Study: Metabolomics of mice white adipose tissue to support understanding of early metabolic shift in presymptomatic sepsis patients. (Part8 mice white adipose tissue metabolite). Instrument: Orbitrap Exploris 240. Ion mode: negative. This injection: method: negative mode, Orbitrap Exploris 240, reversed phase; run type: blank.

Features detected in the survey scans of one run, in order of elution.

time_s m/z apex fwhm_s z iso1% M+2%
412 311.943 1.2e5 3 - - -
412 291.885 1.1e5 3 - - -
412 329.953 6.1e4 3 - - -
412 102.934 5.7e4 13 - - -
412 294.880 3.6e4 15 - - -
413 159.869 6.0e4 100 - - -
413 477.779 2.8e4 9 - - -
414 235.858 9.7e4 64 - - -
414 223.901 6.9e4 5 - - -
414 206.855 4.0e4 31 - - -
414 195.837 2.9e4 31 - - -
414 474.760 2.6e4 11 - - -
414 124.886 2.5e4 34 - - -
414 289.141 9.7e4 3 - - -
414 357.128 5.9e4 3 - - -
414 243.135 4.8e4 5 - - -
414 257.906 3.1e4 44 - - -
414 131.071 3.1e4 42 - - -
414 126.905 2.6e4 42 - - -
415 256.867 3.9e4 31 - - -
415 222.902 2.8e4 51 - - -
415 130.984 2.7e4 29 - - -
416 210.867 6.5e4 47 - - -
416 261.900 3.3e4 27 - - -
416 223.901 8.3e4 5 - - -
416 279.866 4.3e4 31 - - -
416 536.805 3.5e4 44 - - -
416 143.932 2.9e4 49 - - -
417 187.842 3.4e4 47 - - -
418 145.881 2.7e4 5 - - -
418 327.831 3.8e4 69 - - -
419 209.923 3.6e4 29 - - -
420 223.902 9.0e4 16 - - -
420 171.066 7.1e4 3 - - -
420 102.933 4.6e4 4 - - -
421 199.043 6.0e4 3 - - -
421 207.976 5.7e4 44 - - -
421 212.882 4.3e4 13 - - -
422 180.989 1.1e5 4 - - -
422 151.884 6.1e4 37 - - -
422 266.896 2.7e4 45 - - -
422 226.892 7.3e4 52 - - -
422 204.018 3.0e4 28 - - -
423 240.872 8.6e4 81 - - -
423 157.087 3.6e4 3 - - -
423 410.812 2.9e4 94 - - -
424 334.036 6.2e4 3 - - -
424 324.007 5.8e4 5 - - -
424 102.934 5.6e4 4 - - -
424 505.801 3.3e4 68 - - -
424 165.933 3.2e4 60 - - -
424 219.951 5.2e4 25 - - -
425 182.989 7.3e4 10 - - -
425 285.080 7.2e4 3 - - -
426 230.986 9.1e4 3 - - -
426 200.859 2.6e4 22 - - -
427 261.134 9.2e4 3 - - -
427 227.092 7.2e4 3 - - -
427 102.934 5.9e4 4 - - -
428 267.934 2.9e4 22 - - -
430 203.087 4.2e4 48 - - -
430 190.933 3.0e4 17 - - -
430 199.887 4.5e4 7 - - -
430 468.817 3.1e4 21 - - -
431 657.748 3.0e4 5 - - -
431 247.902 2.6e4 43 - - -
431 179.903 2.6e4 21 - - -
432 136.984 3.8e4 53 - - -
432 398.191 3.0e4 3 - - -
432 416.041 2.6e4 3 - - -
432 305.861 2.6e4 8 - - -
433 152.978 5.6e4 31 - - -
433 205.014 3.7e4 32 - - -
433 511.819 3.3e4 9 - - -
433 172.894 2.7e4 19 - - -
433 173.909 2.5e4 7 - - -
434 102.934 5.7e4 5 - - -
434 394.817 3.0e4 63 - - -
434 294.954 2.9e4 31 - - -
434 598.779 2.7e4 19 - - -
435 167.108 4.8e4 5 - - -
435 230.986 3.6e4 5 - - -
436 171.066 3.5e4 26 - - -
436 322.941 1.2e5 4 - - -
436 291.903 1.1e5 2 - - -
436 247.963 1.0e5 3 - - -
436 384.001 1.0e5 2 - - -
436 281.010 8.5e4 4 - - -
436 249.032 8.4e4 3 - - -
436 265.974 6.6e4 3 - - -
436 494.879 6.0e4 3 - - -
436 297.939 5.9e4 3 - - -
436 377.951 5.7e4 3 - - -
436 353.970 4.8e4 5 - - -
436 326.954 3.2e4 4 - - -
437 332.020 1.0e5 3 - - -
437 102.934 5.8e4 5 - - -
437 299.096 5.6e4 3 - - -
437 390.873 2.6e4 6 - - -
438 125.097 1.2e5 3 - - -
438 352.933 1.1e5 3 - - -
438 242.038 8.7e4 3 - - -
438 287.045 8.0e4 3 - - -
438 225.008 6.8e4 3 - - -
438 459.999 6.8e4 3 - - -
438 209.079 6.2e4 3 - - -
438 287.023 6.2e4 3 - - -
438 243.036 6.0e4 3 - - -
438 375.933 5.5e4 3 - - -
438 277.016 5.2e4 3 - - -
438 337.960 5.1e4 3 - - -
438 355.010 4.5e4 2 - - -
438 321.991 4.2e4 3 - - -
438 173.082 4.1e4 10 - - -
438 243.124 3.5e4 3 - - -
438 355.032 3.1e4 3 - - -
438 305.013 2.8e4 3 - - -
438 255.124 2.7e4 3 - - -
438 155.071 5.9e4 3 - - -
439 205.035 2.8e4 28 - - -
439 586.818 2.8e4 19 - - -
439 362.031 7.1e4 3 - - -
439 255.070 5.2e4 3 - - -
439 327.994 4.7e4 3 - - -
440 271.166 4.5e4 3 - - -
442 303.145 3.8e4 3 - - -
442 415.954 1.1e5 3 1 25 -
442 405.926 5.9e4 5 - - -
443 538.801 2.5e4 5 - - -
444 357.197 1.2e5 3 - - -
444 255.062 1.0e5 2 - - -
444 371.255 3.6e4 4 - - -
444 383.965 1.1e5 3 - - -
444 225.025 1.1e5 5 - - -
444 102.934 5.5e4 7 - - -
444 373.936 5.1e4 3 - - -
444 365.904 5.0e4 3 - - -
444 330.827 3.4e4 22 - - -
444 395.893 3.1e4 10 - - -
445 453.949 5.6e4 3 - - -
445 524.871 5.2e4 3 - - -
445 126.905 3.0e4 38 - - -
446 83.931 3.0e4 15 - - -
446 173.082 2.7e4 9 - - -
446 402.867 2.7e4 9 - - -
447 147.942 3.0e4 56 - - -
447 431.030 4.1e4 9 - - -
447 212.882 2.7e4 14 - - -
447 103.977 2.6e4 32 - - -
448 102.934 6.2e4 3 - - -
448 313.111 3.4e4 4 - - -
449 219.951 5.2e4 5 - - -
450 101.981 5.2e4 62 - - -
450 112.991 2.8e4 13 - - -
453 102.934 7.4e4 6 - - -
453 185.118 5.6e4 3 - - -
453 269.085 4.6e4 3 - - -
453 263.866 2.8e4 37 - - -
453 294.065 7.0e4 3 - - -
453 391.945 3.6e4 16 - - -
454 480.774 2.6e4 17 - - -
455 417.213 6.4e4 3 - - -
455 608.735 3.1e4 27 - - -
455 392.894 2.8e4 21 - - -
455 152.035 1.0e5 3 - - -
455 511.819 3.3e4 22 - - -
455 557.813 2.6e4 9 - - -
455 492.795 2.6e4 6 - - -
455 390.872 2.6e4 13 - - -
456 345.155 5.2e4 3 - - -
456 526.851 3.3e4 15 - - -
457 284.878 3.5e4 31 - - -
457 179.903 2.9e4 29 - - -
457 219.951 5.2e4 7 - - -
457 395.893 4.2e4 14 - - -
457 591.762 3.1e4 18 - - -
457 141.936 3.1e4 21 - - -
457 130.984 2.6e4 20 - - -
457 363.882 2.5e4 5 - - -
457 519.947 2.5e4 5 - - -
458 403.954 6.2e4 7 - - -
458 114.949 3.0e4 14 - - -
458 790.696 2.5e4 13 - - -
459 389.949 8.3e4 11 - - -
459 690.694 2.6e4 25 - - -
459 380.922 2.6e4 12 - - -
459 464.880 3.4e4 11 - - -
459 403.850 3.1e4 16 - - -
459 766.695 2.9e4 18 - - -
459 579.808 2.5e4 3 - - -
460 202.929 3.1e4 42 - - -
460 860.678 2.7e4 26 - - -
460 355.850 2.6e4 9 - - -
461 431.229 1.0e5 3 - - -
461 198.932 4.7e4 82 - - -
461 147.947 4.2e4 11 - - -
461 131.935 3.2e4 18 - - -
461 312.837 3.1e4 10 - - -
461 241.145 2.8e4 5 - - -
461 142.929 2.8e4 3 - - -
